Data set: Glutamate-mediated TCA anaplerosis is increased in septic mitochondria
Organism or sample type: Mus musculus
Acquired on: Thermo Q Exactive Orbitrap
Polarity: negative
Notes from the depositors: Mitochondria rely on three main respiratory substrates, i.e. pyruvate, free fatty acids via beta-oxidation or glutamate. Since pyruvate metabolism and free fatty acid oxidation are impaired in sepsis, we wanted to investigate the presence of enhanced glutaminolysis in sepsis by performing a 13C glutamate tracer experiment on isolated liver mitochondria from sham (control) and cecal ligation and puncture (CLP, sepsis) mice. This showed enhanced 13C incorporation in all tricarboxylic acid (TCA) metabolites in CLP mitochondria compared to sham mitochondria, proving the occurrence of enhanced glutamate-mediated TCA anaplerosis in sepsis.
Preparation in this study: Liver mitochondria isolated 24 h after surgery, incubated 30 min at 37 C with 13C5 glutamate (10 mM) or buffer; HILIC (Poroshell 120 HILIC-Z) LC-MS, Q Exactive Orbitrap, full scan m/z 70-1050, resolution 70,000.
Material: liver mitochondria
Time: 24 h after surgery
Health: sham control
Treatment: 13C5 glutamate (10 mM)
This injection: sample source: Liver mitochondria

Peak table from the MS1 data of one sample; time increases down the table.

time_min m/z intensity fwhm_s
31.71 415.319 2.7e5 39
31.72 576.333 1.1e6 27
31.72 351.253 2.2e5 14
31.73 417.335 5.3e5 8
31.74 299.260 3.4e5 7
31.75 284.280 2.4e5 7
31.75 441.324 2.3e5 11
31.75 225.198 2.1e5 7
31.77 554.456 5.6e5 7
31.78 283.276 1.4e6 8
31.78 494.435 3.3e5 7
31.79 355.298 1.4e6 30
31.84 303.234 1.2e6 16
31.84 239.203 9.6e5 11
31.84 568.544 3.7e5 12
31.86 745.649 4.3e5 8
31.86 495.380 3.2e5 6
31.86 859.733 2.8e5 8
31.87 240.234 1.9e6 6
31.87 253.366 1.6e6 2
31.87 331.269 1.2e6 42
31.87 309.187 5.9e5 9
31.88 371.329 4.1e5 8
31.88 111.082 2.0e5 8
31.90 336.375 1.2e6 5
31.90 415.356 5.1e5 6
31.90 239.061 4.5e5 6
31.90 788.543 4.2e5 194
31.90 814.559 3.7e5 196
31.91 252.360 1.3e6 3
31.91 223.029 6.6e5 6
31.91 335.369 2.6e5 5
31.92 586.648 2.7e5 7
31.92 277.218 2.4e5 6
31.93 866.589 5.0e5 191
31.94 818.590 2.3e6 200
31.94 842.590 1.4e6 218
31.94 844.604 1.3e6 192
31.94 552.333 9.5e5 27
31.94 841.577 6.7e5 193
31.94 838.558 3.7e5 186
31.94 395.246 2.1e5 6
31.95 485.434 2.2e5 9
31.96 761.581 2.6e6 217
31.96 283.276 1.4e6 9
31.96 868.605 4.7e5 190
31.96 792.574 2.5e5 118
31.97 819.593 1.2e6 197
31.97 553.336 2.5e5 28
31.98 816.574 3.3e6 222
31.98 843.593 7.1e5 189
31.98 845.608 7.0e5 132
31.98 789.547 2.2e5 113
32.01 817.577 1.7e6 222
32.01 469.439 1.2e6 12
32.01 241.218 1.2e6 12
32.01 869.608 2.5e5 144
32.01 284.280 2.4e5 9
32.04 123.012 2.4e5 65
32.05 114.093 2.1e5 16
32.05 309.206 1.4e6 6
32.05 840.574 1.3e6 221
32.05 559.479 2.8e5 5
32.05 673.564 2.7e5 6
32.07 524.301 1.4e6 8
32.09 389.269 2.1e5 8
32.11 325.218 3.1e6 6
32.11 424.275 2.0e5 5
32.12 388.298 4.1e6 7
32.12 448.320 1.3e6 6
32.12 790.560 2.9e5 172
32.13 469.403 6.1e5 6
32.14 415.356 1.4e6 12
32.14 600.333 2.3e5 13
32.15 339.303 6.6e5 10
32.15 763.586 2.9e5 191
32.17 411.277 1.3e6 9
32.17 435.277 3.2e5 6
32.18 582.283 8.3e5 11
32.18 489.279 5.9e5 6
32.18 606.283 5.6e5 10
32.18 297.281 2.8e5 16
32.18 633.493 2.6e5 6
32.19 747.579 2.8e5 5
32.20 383.222 5.6e5 6
32.20 524.301 3.7e5 12
32.20 603.443 2.7e5 4
32.21 844.583 3.3e5 12
32.21 528.477 3.1e5 12
32.22 1025.555 6.2e5 12
32.22 1001.556 5.8e5 12
32.23 450.264 4.3e5 29
32.23 1049.554 2.2e5 10
32.24 457.403 1.3e6 6
32.25 397.382 2.0e5 6
32.26 303.234 1.2e6 32
32.26 359.221 4.8e5 9
32.26 500.299 4.8e5 18
32.26 459.329 2.3e5 45
32.27 355.298 1.1e6 13
32.27 297.244 5.4e5 7
32.27 500.296 3.2e5 14
32.27 977.557 3.1e5 10
32.27 844.548 2.9e5 9
32.28 820.548 3.3e5 9
32.29 473.284 2.9e6 6
32.29 1044.605 6.0e5 18
32.31 723.578 2.7e5 7
32.31 708.350 2.6e5 42
32.32 125.097 6.5e5 6
32.32 588.332 4.1e5 26
32.32 796.548 3.9e5 8
32.32 759.664 2.5e5 8
32.33 254.250 3.5e6 7
32.33 628.354 1.6e6 28
32.33 873.748 5.3e5 7
32.33 773.680 2.7e5 7
32.34 396.220 2.3e5 6
32.35 612.332 4.4e5 24
32.37 1043.601 9.2e5 20
32.37 1019.602 9.0e5 22
32.37 265.218 7.1e5 7
32.37 1045.608 2.0e5 18
32.38 528.312 1.1e6 28
32.38 552.311 9.6e5 30
32.39 995.603 2.7e5 24
32.41 383.176 8.8e5 9
32.41 323.155 5.2e5 10
32.41 605.357 2.7e5 25
32.41 578.372 2.6e5 9
32.42 578.323 2.7e5 10
32.43 327.234 7.6e5 25
32.43 684.350 2.7e5 36
32.43 500.265 2.4e5 9
32.45 171.103 6.2e5 16
32.46 387.276 2.4e6 6
32.46 443.387 2.0e5 9
32.47 504.311 3.0e6 37
32.48 553.315 3.3e5 24
32.49 299.260 7.9e5 10
32.49 500.299 2.4e5 13
32.49 489.279 2.3e5 6
32.50 606.379 2.3e5 31
32.50 580.364 2.2e5 5
32.53 505.315 8.2e5 35
32.53 280.237 2.3e5 37
32.53 565.337 2.3e5 33
32.53 594.343 2.0e5 30
32.54 772.549 9.3e5 10
32.54 481.334 3.1e5 8
32.55 820.548 4.8e5 10
32.55 796.548 4.6e5 12
32.56 508.447 3.1e5 8
32.56 581.480 2.1e5 7
32.57 586.497 2.6e5 13
32.58 821.551 2.4e5 9
32.58 469.403 2.2e5 7
32.59 255.225 1.3e6 10
32.60 335.221 1.4e6 12
32.61 507.444 7.9e5 9
32.61 599.510 5.0e5 11
32.61 773.552 4.4e5 10
32.61 411.277 2.7e5 13
32.62 699.579 8.8e5 10
32.62 564.333 7.7e5 36
32.62 585.494 5.9e5 12
32.63 660.350 6.5e5 35
32.63 336.225 3.0e5 10
32.63 554.304 2.5e5 40
32.63 253.228 2.1e5 7
32.64 862.594 3.8e5 84
32.64 413.376 2.7e5 10
32.65 367.359 3.2e5 54
32.65 651.605 2.2e5 5
32.66 457.403 1.1e6 8
32.67 578.324 2.6e5 14
32.67 661.353 2.4e5 33
32.71 241.218 3.5e6 10
32.71 463.330 4.9e5 104
32.76 529.465 6.3e5 27
32.76 844.583 4.1e5 26
32.78 445.356 1.6e6 18
32.78 355.298 6.3e5 12
32.78 332.272 2.8e5 11
32.78 507.382 2.1e5 33
32.78 345.284 1.7e6 17
32.78 295.265 8.2e5 15
32.78 845.586 2.8e5 27
32.80 331.268 1.5e6 16
32.81 505.377 4.9e6 121
32.81 487.414 4.1e5 16
32.82 346.288 3.4e5 18
32.82 697.439 2.7e5 37
32.82 530.468 2.6e5 25
32.82 605.466 2.4e5 18
32.83 156.103 7.7e5 8
32.83 446.360 3.1e5 17
32.84 402.314 1.5e6 5
32.84 369.277 6.8e5 6
32.85 462.335 5.0e5 5
